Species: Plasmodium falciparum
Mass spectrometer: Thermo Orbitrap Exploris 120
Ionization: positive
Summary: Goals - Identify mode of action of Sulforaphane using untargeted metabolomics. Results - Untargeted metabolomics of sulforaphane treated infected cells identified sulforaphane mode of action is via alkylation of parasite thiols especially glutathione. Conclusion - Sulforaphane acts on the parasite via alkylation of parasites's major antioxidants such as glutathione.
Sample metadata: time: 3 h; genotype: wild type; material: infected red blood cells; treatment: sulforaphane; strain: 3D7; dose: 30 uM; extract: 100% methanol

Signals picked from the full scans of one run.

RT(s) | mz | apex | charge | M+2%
269 | 679.511 | 2.4e5 | - | -
269 | 769.591 | 2.3e5 | - | -
270 | 754.571 | 8.8e5 | - | -
270 | 749.624 | 6.9e5 | - | -
270 | 631.622 | 5.3e5 | - | -
270 | 133.134 | 3.3e5 | - | -
270 | 840.641 | 3.0e5 | - | -
270 | 699.257 | 2.2e5 | - | -
272 | 780.590 | 2.3e6 | - | -
272 | 761.542 | 9.2e5 | - | -
272 | 1033.823 | 3.1e5 | - | -
272 | 734.515 | 2.6e5 | - | -
272 | 632.635 | 2.2e5 | - | -
273 | 604.538 | 3.1e5 | - | -
274 | 803.636 | 1.4e6 | - | -
274 | 778.623 | 3.8e5 | - | -
274 | 760.488 | 3.7e5 | - | -
274 | 634.650 | 3.6e5 | - | -
274 | 313.274 | 3.4e5 | - | -
275 | 341.305 | 2.7e5 | - | -
275 | 674.645 | 2.6e5 | - | -
275 | 781.594 | 1.2e6 | - | -
275 | 789.556 | 3.1e5 | - | -
276 | 774.637 | 1.0e6 | 1 | -
276 | 718.594 | 3.2e5 | - | -
276 | 836.771 | 2.8e5 | - | -
278 | 314.280 | 8.0e5 | - | -
278 | 575.504 | 3.4e5 | - | -
278 | 893.743 | 3.3e5 | - | -
278 | 906.841 | 2.7e5 | - | -
278 | 971.673 | 2.4e5 | - | -
278 | 774.658 | 2.2e5 | - | -
279 | 1030.805 | 7.5e5 | - | -
279 | 738.581 | 3.1e5 | - | -
279 | 911.789 | 2.7e5 | - | -
280 | 817.652 | 1.2e6 | - | -
280 | 686.202 | 5.8e5 | - | -
280 | 417.198 | 5.0e5 | - | -
281 | 726.544 | 2.8e5 | - | -
282 | 748.620 | 1.4e6 | - | -
282 | 677.664 | 2.7e5 | - | -
283 | 185.128 | 7.3e5 | - | -
283 | 786.553 | 3.1e5 | - | -
283 | 743.577 | 3.0e5 | - | -
284 | 651.649 | 9.6e5 | - | -
284 | 804.638 | 4.5e5 | - | -
285 | 719.576 | 3.3e5 | - | -
285 | 748.529 | 3.0e5 | - | -
285 | 241.155 | 2.3e5 | - | -
286 | 783.608 | 3.3e5 | - | -
286 | 72.070 | 2.6e5 | - | -
287 | 1004.789 | 7.2e5 | - | -
287 | 970.786 | 3.4e5 | - | -
287 | 834.238 | 2.4e5 | - | -
287 | 1029.793 | 2.4e5 | - | -
287 | 601.519 | 2.3e5 | - | -
287 | 206.139 | 2.3e5 | - | -
289 | 652.651 | 2.2e5 | - | -
290 | 1002.774 | 3.5e5 | - | -
291 | 90.410 | 2.1e6 | - | -
291 | 792.634 | 1.0e6 | - | -
292 | 676.660 | 4.5e5 | - | -
292 | 971.789 | 2.5e5 | - | -
293 | 789.580 | 2.9e5 | - | -
293 | 734.535 | 2.4e5 | - | -
294 | 720.552 | 1.9e6 | - | -
294 | 1031.808 | 5.0e5 | 1 | -
294 | 624.236 | 4.8e5 | - | -
294 | 90.746 | 4.6e5 | - | -
294 | 821.742 | 3.1e5 | - | -
294 | 766.574 | 2.8e5 | - | -
294 | 908.769 | 2.6e5 | - | -
295 | 918.755 | 6.0e5 | - | -
295 | 732.589 | 3.8e5 | - | -
295 | 914.781 | 2.5e5 | - | -
295 | 147.113 | 2.3e5 | - | -
296 | 650.646 | 1.4e6 | - | -
296 | 884.612 | 2.6e5 | - | -
297 | 166.089 | 3.8e5 | - | -
297 | 674.645 | 3.0e5 | - | -
297 | 882.754 | 2.8e5 | - | -
297 | 868.738 | 7.7e5 | - | -
297 | 1028.789 | 3.7e5 | - | -
300 | 81.045 | 2.3e6 | - | -
300 | 885.774 | 3.4e5 | - | -
301 | 708.545 | 2.5e5 | - | -
302 | 259.202 | 5.7e5 | - | -
302 | 890.817 | 3.7e5 | - | -
303 | 199.180 | 4.2e5 | - | -
304 | 760.622 | 5.9e5 | - | -
305 | 761.552 | 3.7e5 | - | -
305 | 919.758 | 3.4e5 | - | -
305 | 722.561 | 3.0e5 | - | -
305 | 636.666 | 2.9e5 | - | -
306 | 90.091 | 1.8e6 | - | -
306 | 720.554 | 1.8e6 | - | -
306 | 904.831 | 1.3e6 | - | -
306 | 836.771 | 3.7e5 | - | -
306 | 912.801 | 3.1e5 | - | -
306 | 97.423 | 2.2e5 | - | -
308 | 894.755 | 1.6e6 | - | -
308 | 947.790 | 6.2e5 | - | -
309 | 880.592 | 5.5e5 | - | -
309 | 860.770 | 4.3e5 | 1 | -
309 | 858.755 | 4.1e5 | - | -
309 | 734.527 | 3.0e5 | - | -
309 | 837.774 | 2.3e5 | - | -
310 | 870.755 | 2.3e6 | - | -
310 | 820.738 | 6.0e5 | - | -
310 | 972.801 | 4.8e5 | - | -
310 | 904.590 | 3.1e5 | - | -
310 | 855.579 | 2.5e5 | - | -
311 | 951.821 | 8.7e5 | - | -
311 | 869.742 | 3.9e5 | - | -
311 | 783.608 | 2.3e5 | - | -
312 | 903.821 | 2.3e6 | - | -
312 | 920.770 | 1.7e6 | - | -
312 | 926.815 | 1.6e6 | 1 | -
312 | 948.801 | 1.2e6 | - | -
312 | 844.736 | 1.1e6 | - | -
312 | 837.547 | 6.0e5 | - | -
312 | 953.835 | 4.7e5 | - | -
312 | 929.836 | 3.0e5 | - | -
312 | 279.093 | 2.4e5 | - | -
312 | 750.627 | 2.3e5 | - | -
312 | 859.757 | 2.2e5 | - | -
313 | 822.756 | 7.3e5 | - | -
313 | 905.835 | 7.1e5 | 1 | -
313 | 90.746 | 6.3e5 | - | -
313 | 84.846 | 6.0e5 | - | -
313 | 863.790 | 4.5e5 | 1 | -
313 | 113.107 | 4.1e5 | - | -
314 | 882.607 | 1.3e6 | - | -
314 | 760.622 | 6.1e5 | - | -
314 | 944.771 | 5.1e5 | - | -
314 | 100.112 | 5.1e5 | - | -
314 | 887.790 | 3.4e5 | - | -
314 | 974.815 | 2.6e5 | - | -
314 | 631.622 | 2.4e5 | - | -
315 | 814.560 | 8.3e5 | 1 | -
315 | 756.589 | 2.3e5 | - | -
316 | 850.786 | 2.3e6 | 1 | -
316 | 923.789 | 2.1e6 | - | -
316 | 949.805 | 8.0e5 | - | -
316 | 862.787 | 7.2e5 | - | -
316 | 840.576 | 6.1e5 | - | -
316 | 884.770 | 4.9e5 | - | -
316 | 834.756 | 3.0e5 | 1 | -
317 | 871.758 | 1.4e6 | - | -
317 | 950.817 | 1.2e6 | - | -
317 | 895.757 | 9.9e5 | - | -
317 | 946.786 | 9.6e5 | - | -
317 | 90.746 | 6.6e5 | - | -
317 | 886.785 | 6.2e5 | - | -
317 | 952.830 | 5.7e5 | - | -
317 | 845.740 | 5.3e5 | - | -
317 | 823.758 | 4.8e5 | - | -
317 | 854.575 | 4.6e5 | - | -
317 | 193.134 | 2.5e5 | - | -
317 | 774.657 | 2.5e5 | - | -
317 | 99.866 | 2.2e5 | - | -
318 | 847.759 | 8.9e5 | - | -
318 | 883.610 | 8.0e5 | - | -
318 | 973.805 | 3.1e5 | - | -
319 | 921.774 | 1.0e6 | - | -
319 | 910.786 | 3.6e5 | - | -
319 | 928.827 | 3.8e5 | - | -
319 | 889.805 | 2.8e5 | - | -
320 | 846.755 | 1.3e6 | - | -
321 | 705.590 | 9.4e5 | - | -
322 | 888.800 | 5.4e5 | - | -
322 | 811.531 | 4.0e5 | - | -
322 | 145.097 | 2.4e5 | - | -
325 | 891.821 | 2.6e5 | - | -
325 | 428.276 | 2.2e5 | - | -
326 | 171.149 | 7.1e5 | - | -
326 | 228.196 | 3.0e5 | - | -
328 | 852.792 | 5.3e5 | - | -
328 | 809.653 | 3.3e5 | - | -
329 | 144.982 | 2.2e6 | - | -
329 | 452.322 | 5.1e5 | - | -
329 | 699.257 | 2.7e5 | - | -
329 | 904.590 | 2.3e5 | - | -
330 | 233.915 | 8.5e5 | - | -
330 | 146.980 | 1.2e6 | - | -
330 | 760.549 | 5.6e5 | - | -
330 | 179.035 | 2.8e5 | - | -
332 | 84.846 | 3.6e5 | - | -
333 | 144.982 | 2.3e6 | - | -
333 | 784.513 | 3.9e5 | - | -
333 | 90.055 | 2.4e5 | - | -
334 | 276.196 | 1.4e6 | - | -
334 | 383.218 | 1.0e6 | - | -
334 | 804.638 | 2.6e5 | - | -
335 | 180.031 | 2.0e6 | - | -
335 | 235.913 | 6.4e5 | - | -
335 | 403.271 | 2.7e5 | - | -
335 | 114.066 | 2.7e5 | - | -
336 | 179.035 | 3.4e5 | - | -
337 | 257.150 | 5.9e5 | - | -
337 | 74.060 | 5.3e5 | - | -
337 | 277.199 | 2.8e5 | - | -
337 | 98.060 | 2.6e5 | - | -
338 | 365.207 | 5.1e5 | 1 | -
339 | 776.543 | 2.8e5 | - | -
339 | 914.815 | 2.4e5 | - | -
340 | 838.560 | 1.2e6 | 1 | -
340 | 179.039 | 1.3e6 | - | -
340 | 810.529 | 7.4e5 | - | -
340 | 179.035 | 4.1e5 | - | -
340 | 841.578 | 3.4e5 | - | -
341 | 813.547 | 1.9e6 | - | -
341 | 836.543 | 1.1e6 | - | -
341 | 87.401 | 8.8e5 | - | -
341 | 786.528 | 7.1e5 | 1 | -
341 | 760.514 | 4.8e5 | 1 | -
341 | 123.055 | 4.7e5 | - | -
341 | 761.552 | 2.5e5 | - | -
341 | 87.841 | 2.3e5 | - | -
342 | 144.982 | 2.3e6 | - | -
342 | 400.244 | 1.2e6 | 1 | -
342 | 612.182 | 6.8e5 | - | -
342 | 241.155 | 3.5e5 | - | -
343 | 414.260 | 4.7e5 | - | -
343 | 881.594 | 2.9e5 | - | -
344 | 762.529 | 1.3e6 | - | -
344 | 831.723 | 2.2e5 | - | -
345 | 402.268 | 1.6e6 | - | -
345 | 119.052 | 2.5e5 | - | -
345 | 166.089 | 2.4e5 | - | -
346 | 88.076 | 8.4e5 | - | -
347 | 763.532 | 6.0e5 | - | -
348 | 243.207 | 3.5e5 | - | -
349 | 84.846 | 3.2e5 | - | -
350 | 340.259 | 7.7e5 | - | -
354 | 207.124 | 8.9e5 | - | -
354 | 627.433 | 8.4e5 | - | -
355 | 706.593 | 1.0e6 | - | -
355 | 537.166 | 6.3e5 | - | -
355 | 476.307 | 3.5e5 | - | -
357 | 783.638 | 2.8e5 | - | -
358 | 833.709 | 2.6e5 | - | -
359 | 813.632 | 4.1e5 | - | -
360 | 786.655 | 2.3e6 | - | -
360 | 84.622 | 1.9e6 | - | -
360 | 773.654 | 1.0e6 | - | -
360 | 538.163 | 3.3e5 | - | -
360 | 272.259 | 2.3e5 | - | -
360 | 369.384 | 3.2e5 | - | -
360 | 79.029 | 2.5e5 | - | -
361 | 184.073 | 9.6e5 | - | -
361 | 482.405 | 2.7e5 | - | -
362 | 839.700 | 1.4e6 | - | -
362 | 718.593 | 8.0e5 | - | -
362 | 760.622 | 4.0e5 | - | -
362 | 758.625 | 3.1e5 | - | -
362 | 815.646 | 3.0e5 | - | -
362 | 819.712 | 2.8e5 | - | -
362 | 703.610 | 2.8e5 | - | -
363 | 733.623 | 1.9e6 | 1 | 14
363 | 87.631 | 4.5e5 | - | -
363 | 687.201 | 2.9e5 | - | -
363 | 829.680 | 2.8e5 | - | -
363 | 90.857 | 2.8e5 | - | -
363 | 831.722 | 2.3e5 | - | -
364 | 827.700 | 1.5e6 | 1 | -
364 | 386.265 | 2.3e5 | - | -
365 | 843.731 | 1.9e6 | - | -
365 | 717.591 | 1.8e6 | - | -
365 | 81.619 | 1.2e6 | - | -
365 | 87.519 | 1.1e6 | - | -
365 | 87.736 | 1.0e6 | - | -
365 | 215.175 | 9.1e5 | - | -
365 | 831.695 | 6.8e5 | 1 | -
365 | 81.290 | 4.1e5 | - | -
365 | 247.057 | 3.4e5 | - | -
365 | 90.186 | 3.1e5 | - | -
365 | 229.191 | 2.7e5 | - | -
365 | 75.061 | 2.3e5 | - | -
365 | 288.144 | 2.3e5 | - | -
366 | 90.634 | 2.3e6 | - | -
366 | 729.591 | 1.8e6 | 1 | -
366 | 90.522 | 1.6e6 | - | -
366 | 78.287 | 1.4e6 | - | -
366 | 90.746 | 1.2e6 | - | -
366 | 757.622 | 8.8e5 | - | -
366 | 114.091 | 4.8e5 | - | -
366 | 312.217 | 3.4e5 | - | -
366 | 448.343 | 3.2e5 | - | -
366 | 771.637 | 3.1e5 | - | -
366 | 707.598 | 3.0e5 | - | -
366 | 78.399 | 3.0e5 | - | -
367 | 799.669 | 2.0e6 | 1 | -
367 | 829.716 | 1.4e6 | 1 | -
367 | 840.704 | 7.5e5 | - | -
367 | 225.196 | 4.9e5 | - | -
367 | 256.175 | 4.3e5 | - | -
368 | 441.344 | 1.6e6 | - | -
368 | 239.149 | 1.2e6 | - | -
368 | 230.248 | 1.1e6 | - | -
368 | 243.170 | 9.3e5 | - | -
368 | 300.290 | 6.4e5 | - | -
368 | 300.202 | 4.4e5 | - | -
369 | 862.625 | 7.9e5 | - | -
370 | 75.725 | 1.9e6 | - | -
370 | 195.123 | 1.7e6 | - | -
370 | 202.217 | 1.3e6 | - | -
370 | 651.413 | 1.2e6 | - | -
370 | 675.871 | 1.1e6 | - | -
370 | 611.185 | 1.1e6 | - | -
370 | 424.342 | 1.1e6 | - | -
370 | 494.360 | 9.9e5 | - | -
370 | 658.718 | 9.2e5 | - | -
370 | 698.240 | 1.9e6 | - | -
370 | 685.032 | 1.4e6 | - | -
370 | 654.215 | 1.3e6 | - | -
370 | 705.110 | 1.3e6 | - | -
370 | 676.327 | 1.3e6 | - | -
370 | 702.942 | 1.3e6 | - | -
370 | 636.403 | 1.3e6 | - | -
370 | 685.767 | 1.2e6 | - | -
370 | 700.331 | 1.1e6 | - | -
370 | 491.299 | 1.1e6 | - | -
370 | 676.094 | 8.8e5 | - | -
370 | 705.334 | 7.6e5 | - | -
370 | 717.467 | 7.0e5 | - | -
370 | 693.437 | 6.5e5 | - | -
370 | 113.336 | 6.1e5 | - | -
370 | 700.440 | 5.7e5 | - | -
370 | 773.820 | 5.1e5 | - | -
371 | 209.165 | 2.0e6 | - | -
371 | 482.325 | 1.8e6 | - | -
371 | 510.393 | 1.8e6 | - | -
371 | 203.086 | 1.7e6 | - | -
371 | 228.173 | 1.6e6 | - | -
371 | 658.415 | 1.5e6 | - | -
371 | 508.376 | 1.4e6 | - | -
371 | 130.086 | 1.4e6 | - | -
371 | 724.788 | 1.3e6 | - | -
371 | 452.314 | 1.3e6 | - | -
371 | 671.725 | 1.3e6 | - | -
371 | 480.309 | 1.2e6 | - | -
371 | 226.180 | 1.2e6 | - | -
371 | 601.334 | 1.0e6 | - | -
371 | 739.464 | 9.7e5 | - | -
371 | 239.139 | 9.6e5 | - | -
371 | 369.238 | 9.5e5 | - | -
371 | 442.327 | 9.1e5 | - | -
371 | 645.209 | 8.2e5 | - | -
371 | 656.304 | 7.5e5 | - | -
371 | 414.358 | 7.2e5 | - | -
371 | 169.879 | 7.2e5 | - | -
371 | 667.422 | 6.7e5 | - | -
371 | 198.149 | 5.6e5 | - | -
372 | 469.339 | 2.2e6 | - | -
372 | 368.425 | 1.7e6 | - | -
372 | 247.167 | 1.6e6 | - | -
372 | 77.394 | 1.5e6 | - | -
372 | 710.554 | 1.4e6 | 1 | -
372 | 632.401 | 1.3e6 | - | -
372 | 695.438 | 1.3e6 | - | -
372 | 648.410 | 1.1e6 | - | -
372 | 326.378 | 1.1e6 | - | -
372 | 81.017 | 9.2e5 | - | -
372 | 582.495 | 8.8e5 | - | -
372 | 695.507 | 8.4e5 | - | -
372 | 675.983 | 8.2e5 | - | -
372 | 100.112 | 7.8e5 | - | -
373 | 526.373 | 2.1e6 | 2 | -
373 | 442.389 | 1.8e6 | - | -
373 | 246.170 | 1.7e6 | - | -
373 | 442.266 | 1.6e6 | - | -
373 | 412.797 | 1.6e6 | - | -
373 | 203.139 | 1.2e6 | - | -
373 | 228.123 | 1.1e6 | - | -
373 | 566.428 | 1.0e6 | - | -
373 | 125.071 | 9.4e5 | - | -
373 | 284.331 | 6.5e5 | - | -
373 | 382.272 | 6.3e5 | - | -
373 | 356.327 | 6.3e5 | - | -
374 | 304.300 | 2.1e6 | - | -
374 | 442.353 | 1.9e6 | - | -
374 | 178.144 | 1.9e6 | - | -
374 | 388.342 | 1.1e6 | - | -
374 | 97.040 | 9.5e5 | - | -
374 | 148.097 | 7.4e5 | - | -
374 | 609.818 | 6.0e5 | - | -
374 | 139.050 | 5.7e5 | - | -
374 | 690.563 | 3.3e5 | - | -
375 | 733.623 | 9.1e5 | - | -
375 | 147.076 | 7.7e5 | - | -
375 | 827.700 | 7.7e5 | - | -
375 | 839.701 | 7.5e5 | 1 | -
375 | 692.523 | 6.1e5 | - | -
375 | 314.280 | 3.6e5 | - | -
375 | 808.664 | 3.3e5 | - | -
376 | 244.263 | 1.2e6 | - | -
376 | 780.555 | 6.1e5 | - | -
376 | 229.155 | 5.3e5 | - | -
376 | 87.519 | 4.8e5 | - | -
